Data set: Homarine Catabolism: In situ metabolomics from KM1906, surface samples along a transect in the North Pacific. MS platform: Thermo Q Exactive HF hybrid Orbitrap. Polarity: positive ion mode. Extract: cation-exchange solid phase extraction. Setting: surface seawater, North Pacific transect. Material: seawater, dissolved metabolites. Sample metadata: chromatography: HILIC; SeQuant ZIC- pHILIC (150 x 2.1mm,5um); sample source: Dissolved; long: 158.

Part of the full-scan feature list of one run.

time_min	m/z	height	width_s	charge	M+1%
18.05	266.915	1.5e4	8	-	-
18.06	369.135	1.6e4	9	-	-
18.08	97.040	6.3e4	20	-	-
18.08	96.056	5.2e4	13	-	-
18.08	120.056	4.7e4	17	-	-
18.08	69.045	3.5e4	15	-	-
18.08	159.022	2.6e4	18	-	-
18.08	97.051	2.3e4	17	-	-
18.08	70.041	2.1e4	17	-	-
18.08	144.081	1.8e4	17	-	-
18.08	192.138	1.4e4	10	-	-
18.09	107.061	2.1e4	10	-	-
18.09	135.067	1.9e4	42	-	-
18.09	101.080	1.7e4	9	-	-
18.09	182.165	1.5e4	18	-	-
18.09	166.065	1.5e4	22	-	-
18.11	85.052	3.6e4	19	-	-
18.11	105.070	1.6e4	140	-	-
18.11	416.862	1.5e4	12	-	-
18.12	440.906	2.1e4	17	-	-
18.12	84.058	1.9e4	23	-	-
18.12	384.403	1.8e4	11	-	-
18.12	435.951	1.7e4	23	-	-
18.14	473.898	1.9e4	108	-	-
18.14	108.045	1.5e4	10	-	-
18.14	109.076	1.5e4	26	-	-
18.15	73.077	1.7e4	34	-	-
18.15	86.097	1.7e4	29	-	-
18.15	211.062	1.6e4	28	-	-
18.15	477.869	1.6e4	8	-	-
18.15	206.140	1.5e4	16	-	-
18.15	379.902	1.5e4	7	-	-
18.17	127.112	1.5e4	10	-	-
18.17	184.133	1.4e4	18	-	-
18.19	89.108	4.7e4	60	-	-
18.19	211.170	1.5e4	35	-	-
18.19	266.915	1.5e4	28	-	-
18.22	77.039	3.9e4	7	-	-
18.22	98.061	2.1e4	17	-	-
18.22	335.978	1.9e4	11	-	-
18.22	416.374	1.7e4	45	-	-
18.23	390.964	2.5e4	16	-	-
18.23	340.268	2.1e4	15	-	-
18.23	99.067	1.8e4	131	-	-
18.23	274.937	1.5e4	8	-	-
18.25	402.885	3.0e4	10	-	-
18.25	381.881	1.6e4	21	-	-
18.25	185.154	1.5e4	15	-	-
18.25	600.850	1.4e4	21	-	-
18.25	125.108	1.4e4	37	-	-
18.26	121.101	1.8e4	25	-	-
18.26	178.123	1.6e4	16	-	-
18.26	113.046	1.4e4	23	-	-
18.28	182.165	2.1e4	10	-	-
18.28	113.060	1.9e4	33	-	-
18.28	287.179	1.7e4	12	-	-
18.29	420.832	2.6e4	16	-	-
18.29	200.201	1.4e4	7	-	-
18.29	84.045	1.4e4	39	-	-
18.29	252.144	1.4e4	9	-	-
18.29	102.034	1.4e4	6	-	-
18.31	408.801	3.3e4	13	-	-
18.31	387.913	2.1e4	11	-	-
18.31	462.855	1.6e4	16	-	-
18.31	365.931	1.4e4	5	-	-
18.31	157.086	1.4e4	18	-	-
18.33	399.846	2.6e4	9	-	-
18.33	421.828	2.3e4	6	-	-
18.33	430.783	2.2e4	12	-	-
18.33	484.837	1.6e4	10	-	-
18.33	128.082	1.6e4	22	-	-
18.34	442.814	2.8e4	10	-	-
18.36	101.080	1.6e4	65	-	-
18.37	474.894	5.7e4	162	-	-
18.37	464.796	1.8e4	12	-	-
18.37	233.123	1.5e4	25	-	-
18.39	415.877	1.6e4	8	-	-
18.39	104.107	1.6e4	8	-	-
18.39	61.049	1.5e4	11	-	-
18.39	184.889	1.4e4	15	-	-
18.40	447.348	1.5e4	30	-	-
18.40	144.081	1.5e4	22	-	-
18.42	77.039	4.7e4	9	-	-
18.42	93.045	1.7e4	22	-	-
18.42	251.985	1.6e4	46	-	-
18.45	370.982	2.0e4	41	-	-
18.45	392.961	1.9e4	95	-	-
18.45	209.154	1.4e4	8	-	-
18.45	227.284	1.4e4	12	-	-
18.47	395.920	3.5e4	163	-	-
18.47	207.018	1.8e4	50	-	-
18.47	227.201	1.6e4	7	-	-
18.47	476.892	1.6e4	10	-	-
18.47	210.197	1.5e4	49	-	-
18.47	218.895	1.4e4	7	-	-
18.48	582.839	1.5e4	6	-	-
18.48	304.176	1.5e4	15	-	-
18.50	100.040	1.6e4	41	-	-
18.51	77.039	4.0e4	17	-	-
18.51	227.283	1.6e4	16	-	-
18.51	109.076	1.5e4	43	-	-
18.51	314.887	1.5e4	23	-	-
18.53	300.928	2.2e4	62	-	-
18.53	200.968	2.1e4	73	-	-
18.53	124.041	2.1e4	33	-	-
18.53	111.040	1.4e4	10	-	-
18.54	121.102	1.4e4	16	-	-
18.56	469.939	3.4e4	105	-	-
18.56	156.991	2.0e4	143	-	-
18.58	173.081	1.6e4	41	-	-
18.58	195.088	1.6e4	29	-	-
18.58	399.347	1.4e4	4	-	-
18.58	170.118	1.4e4	20	-	-
18.59	185.117	1.8e4	36	-	-
18.59	352.910	1.4e4	16	-	-
18.61	397.916	3.7e4	72	-	-
18.62	124.041	2.0e4	17	-	-
18.62	156.077	1.4e4	53	-	-
18.64	122.007	4.0e4	74	-	-
18.64	552.871	2.0e4	39	-	-
18.64	124.042	1.9e4	12	-	-
18.64	214.984	1.9e4	59	-	-
18.64	166.065	1.8e4	75	-	-
18.64	212.165	1.7e4	7	-	-
18.64	379.902	1.6e4	10	-	-
18.64	169.086	1.5e4	51	-	-
18.65	189.114	1.6e4	30	-	-
18.67	175.119	3.5e4	36	-	-
18.67	398.913	2.1e4	37	-	-
18.67	179.064	1.5e4	112	-	-
18.68	136.950	5.1e4	51	-	-
18.68	209.154	1.6e4	34	-	-
18.68	383.877	1.6e4	21	-	-
18.68	303.903	1.4e4	11	-	-
18.68	182.165	1.4e4	17	-	-
18.70	151.097	1.6e4	6	-	-
18.72	101.035	2.1e4	72	-	-
18.73	122.060	1.9e4	139	-	-
18.73	93.041	1.6e4	37	-	-
18.73	164.971	1.6e4	53	-	-
18.75	136.076	1.6e4	49	-	-
18.75	229.199	1.5e4	46	-	-
18.76	93.045	1.6e4	22	-	-
18.76	188.948	1.4e4	6	-	-
18.78	178.986	3.1e4	35	-	-
18.78	340.883	1.6e4	28	-	-
18.78	470.939	1.5e4	11	-	-
18.81	362.929	1.8e4	53	-	-
18.81	81.071	1.4e4	27	-	-
18.83	174.113	1.8e4	66	-	-
18.87	77.039	3.6e4	5	-	-
18.89	373.949	1.4e4	15	-	-
18.92	178.903	1.4e4	53	-	-
18.93	202.144	1.6e4	89	-	-
18.95	185.154	1.7e4	39	-	-
18.95	416.374	1.7e4	16	-	-
18.95	197.154	1.7e4	11	-	-
18.95	421.873	1.6e4	38	-	-
18.95	353.906	1.5e4	76	-	-
18.95	240.142	1.5e4	83	-	-
18.97	211.062	1.5e4	55	-	-
19.00	475.894	2.0e4	89	-	-
19.00	328.834	1.7e4	36	-	-
19.00	89.060	1.6e4	166	-	-
19.01	125.082	1.7e4	137	-	-
19.03	265.177	1.8e4	87	-	-
19.03	318.900	1.7e4	25	-	-
19.03	102.034	1.6e4	8	-	-
19.04	227.280	1.7e4	27	-	-
19.04	170.118	1.6e4	8	-	-
19.04	233.122	1.5e4	41	-	-
19.06	274.937	1.9e4	37	-	-
19.06	232.114	1.8e4	81	-	-
19.06	276.921	1.4e4	18	-	-
19.07	300.977	1.6e4	6	-	-
19.07	303.904	1.5e4	20	-	-
19.09	97.051	1.7e4	18	-	-
19.09	289.249	1.6e4	17	-	-
19.09	215.164	1.5e4	62	-	-
19.09	135.067	1.4e4	49	-	-
19.11	335.979	1.8e4	120	-	-
19.11	251.985	1.4e4	24	-	-
19.11	477.869	1.4e4	23	-	-
19.12	70.041	1.6e4	24	-	-
19.12	61.049	1.5e4	16	-	-
19.12	179.010	1.5e4	5	-	-
19.12	93.041	1.4e4	14	-	-
19.14	151.097	1.7e4	39	-	-
19.14	153.128	1.4e4	41	-	-
19.18	381.881	1.7e4	106	-	-
19.23	67.042	1.5e4	36	-	-
19.25	138.092	1.4e4	26	-	-
19.29	129.091	1.5e4	38	-	-
19.29	100.051	1.5e4	91	-	-
19.29	232.114	1.4e4	8	-	-
19.31	124.041	1.9e4	20	-	-
19.31	416.374	1.4e4	9	-	-
19.32	172.116	1.6e4	89	-	-
19.32	195.088	1.5e4	32	-	-
19.32	393.958	1.5e4	6	-	-
19.37	179.010	1.4e4	17	-	-
19.39	314.147	1.5e4	17	-	-
19.40	380.859	1.6e4	11	-	-
19.42	226.904	1.6e4	7	-	-
19.43	170.154	1.8e4	26	-	-
19.43	440.906	1.8e4	19	-	-
19.45	144.081	1.7e4	41	-	-
19.45	86.097	1.6e4	45	-	-
19.45	358.877	1.4e4	8	-	-
19.47	97.051	2.3e4	14	-	-
19.47	362.929	1.7e4	71	-	-
19.47	130.958	1.7e4	9	-	-
19.47	476.892	1.6e4	4	-	-
19.47	453.881	1.4e4	8	-	-
19.47	128.082	1.4e4	62	-	-
19.47	124.043	1.4e4	7	-	-
19.48	127.087	1.6e4	52	-	-
19.48	209.154	1.4e4	19	-	-
19.50	300.928	2.0e4	12	-	-
19.50	213.078	2.0e4	21	-	-
19.51	84.045	1.4e4	12	-	-
19.53	227.277	1.6e4	27	-	-
19.53	380.900	1.5e4	19	-	-
19.53	166.050	1.4e4	38	-	-
19.54	77.039	5.2e4	45	-	-
19.54	109.065	2.1e4	217	-	-
19.56	398.913	2.0e4	40	-	-
19.56	340.866	1.6e4	47	-	-
19.57	178.123	1.7e4	84	-	-
19.59	124.041	1.8e4	14	-	-
19.59	182.165	1.6e4	67	-	-
19.59	182.027	1.6e4	27	-	-
19.61	261.121	1.8e4	102	-	-
19.61	239.932	1.5e4	40	-	-
19.62	111.117	1.5e4	7	-	-
19.62	340.268	1.4e4	21	-	-
19.64	129.091	1.5e4	15	-	-
19.64	421.873	1.4e4	41	-	-
19.65	149.117	1.8e4	118	-	-
19.65	506.853	1.7e4	96	-	-
19.65	143.011	1.7e4	126	-	-
19.65	179.064	1.6e4	38	-	-
19.65	176.962	1.5e4	76	-	-
19.65	276.921	1.4e4	22	-	-
19.65	226.904	1.4e4	21	-	-
19.65	304.176	1.4e4	9	-	-
19.67	100.025	1.8e4	22	-	-
19.67	140.107	1.4e4	19	-	-
19.68	227.280	1.9e4	21	-	-
19.70	124.041	1.8e4	12	-	-
19.73	167.154	1.5e4	21	-	-
19.73	447.347	1.5e4	32	-	-
19.73	256.984	1.4e4	28	-	-
19.75	179.011	1.5e4	17	-	-
19.75	252.929	1.5e4	9	-	-
19.76	390.965	2.2e4	29	-	-
19.76	228.105	1.9e4	130	-	-
19.76	453.881	1.6e4	15	-	-
19.78	151.097	1.7e4	27	-	-
19.78	75.094	1.4e4	41	-	-
19.79	316.189	1.6e4	27	-	-
19.79	138.092	1.4e4	30	-	-
19.81	77.039	4.2e4	13	-	-
19.81	424.264	1.8e4	16	-	-
19.81	146.926	1.4e4	24	-	-
19.82	423.869	1.4e4	8	-	-
19.84	136.950	5.7e4	75	-	-
19.84	109.077	1.5e4	41	-	-
19.84	67.042	1.4e4	33	-	-
19.84	212.212	1.4e4	36	-	-
19.85	209.154	1.8e4	73	-	-
19.85	183.138	1.6e4	15	-	-
19.85	312.041	1.5e4	57	-	-
19.87	304.176	1.6e4	10	-	-
19.87	159.149	1.5e4	17	-	-
19.90	233.123	1.6e4	32	-	-
19.90	536.864	1.6e4	33	-	-
19.90	261.121	1.4e4	8	-	-
19.92	111.040	1.7e4	13	-	-
19.92	170.154	1.6e4	8	-	-
19.93	125.082	2.1e4	84	-	-
19.96	124.041	2.2e4	22	-	-
19.98	195.088	1.5e4	21	-	-
19.98	211.170	1.5e4	58	-	-
20.00	84.045	1.5e4	31	-	-
20.00	99.067	1.4e4	15	-	-
20.03	226.937	1.7e4	65	-	-
20.06	280.163	1.6e4	17	-	-
20.06	166.050	1.4e4	6	-	-
20.06	135.067	1.4e4	38	-	-
20.07	280.984	1.5e4	29	-	-
20.07	440.906	1.5e4	31	-	-
20.10	480.860	1.7e4	9	-	-
20.12	150.091	1.4e4	13	-	-
20.14	232.114	1.8e4	28	-	-
20.17	373.947	1.6e4	49	-	-
20.17	61.049	1.5e4	51	-	-
20.18	380.859	1.8e4	46	-	-
20.20	355.368	2.4e4	12	-	-
20.21	215.164	1.7e4	41	-	-
20.23	404.859	1.9e4	21	-	-
20.23	322.867	1.8e4	19	-	-
20.23	311.945	1.7e4	109	-	-
20.24	207.018	2.0e4	35	-	-
20.24	233.122	2.0e4	26	-	-
20.24	180.940	1.7e4	57	-	-
20.24	141.139	1.7e4	90	-	-
20.24	343.896	1.4e4	12	-	-
20.24	188.948	1.4e4	15	-	-
20.24	117.066	1.4e4	16	-	-
20.26	197.154	2.1e4	30	-	-
20.26	164.971	2.0e4	14	-	-
20.26	123.081	1.7e4	9	-	-
20.26	255.116	1.6e4	7	-	-
20.26	166.065	1.5e4	40	-	-
20.26	178.903	1.4e4	14	-	-
20.28	77.039	4.7e4	28	-	-
20.28	309.041	2.4e4	16	-	-
20.28	171.960	2.2e4	87	-	-
20.28	502.881	1.9e4	156	-	-
20.28	151.097	1.6e4	28	-	-
20.28	111.117	1.6e4	30	-	-
20.28	229.199	1.5e4	40	-	-
20.28	73.077	1.5e4	18	-	-
20.28	276.921	1.5e4	13	-	-
20.29	149.117	1.6e4	16	-	-
20.29	195.088	1.5e4	12	-	-
20.29	473.898	1.5e4	23	-	-
20.29	206.140	1.4e4	19	-	-
20.31	185.154	1.6e4	64	-	-
20.32	195.122	1.7e4	60	-	-
20.32	303.904	1.6e4	5	-	-
20.34	200.968	2.1e4	101	-	-
20.34	506.853	1.7e4	12	-	-
20.34	81.071	1.7e4	17	-	-
20.35	456.883	2.2e4	32	-	-
20.35	274.274	1.8e4	32	-	-
20.35	182.165	1.6e4	10	-	-
20.35	60.058	1.5e4	21	-	-
20.37	170.154	1.6e4	33	-	-
20.38	111.081	2.0e4	181	-	-
20.38	125.091	1.7e4	35	-	-
20.38	129.091	1.6e4	29	-	-
20.38	170.118	1.6e4	13	-	-
20.40	318.939	4.6e4	49	-	-
20.41	100.051	1.8e4	30	-	-
20.41	552.872	1.8e4	25	-	-
20.41	188.948	1.6e4	8	-	-
20.41	157.086	1.5e4	7	-	-
20.43	143.011	1.6e4	21	-	-
20.43	340.866	1.5e4	10	-	-
20.43	274.960	1.4e4	4	-	-
20.45	313.984	2.9e4	26	-	-
20.45	124.041	2.1e4	45	-	-
20.45	323.910	1.7e4	23	-	-
20.46	240.143	1.4e4	10	-	-
20.48	227.269	2.0e4	80	-	-
20.48	239.932	1.8e4	40	-	-
20.48	157.123	1.8e4	94	-	-
20.48	312.041	1.6e4	22	-	-
20.48	289.249	1.4e4	15	-	-
20.48	314.147	1.4e4	12	-	-
20.49	277.098	5.8e4	24	-	-
20.49	261.144	3.6e4	14	-	-
20.49	153.077	2.2e4	118	-	-
20.49	230.175	2.1e4	101	-	-
20.49	105.070	2.0e4	42	-	-
20.49	338.870	1.9e4	92	-	-
20.49	198.944	1.7e4	63	-	-
20.49	237.076	1.6e4	42	-	-
20.49	113.083	1.4e4	7	-	-
20.51	85.052	6.7e4	10	-	-
20.51	96.056	6.4e4	18	-	-
20.51	120.056	5.9e4	13	-	-
20.51	123.056	4.4e4	14	-	-
20.51	113.046	3.4e4	8	-	-
20.51	106.066	3.3e4	4	-	-
20.51	97.051	3.3e4	12	-	-
20.51	240.069	3.0e4	6	-	-
20.51	70.041	2.9e4	22	-	-
20.51	107.061	2.8e4	10	-	-
20.51	214.906	2.5e4	33	-	-
20.51	144.081	2.5e4	29	-	-
20.51	213.078	2.4e4	28	-	-
20.51	135.067	2.3e4	18	-	-
20.51	265.178	2.2e4	93	-	-
20.51	156.991	2.2e4	152	-	-
20.51	122.060	2.0e4	97	-	-
20.51	211.062	1.9e4	30	-	-
20.51	102.055	1.8e4	29	-	-
20.51	302.882	1.6e4	32	-	-
20.51	179.064	1.6e4	26	-	-
20.51	168.123	1.5e4	7	-	-
20.51	182.165	1.5e4	5	-	-
20.51	99.067	1.5e4	28	-	-
20.52	274.122	1.9e4	28	-	-
20.52	71.050	1.9e4	199	-	-
20.52	198.906	1.5e4	28	-	-
20.54	77.039	6.7e4	37	-	-
20.54	109.065	2.1e4	75	-	-
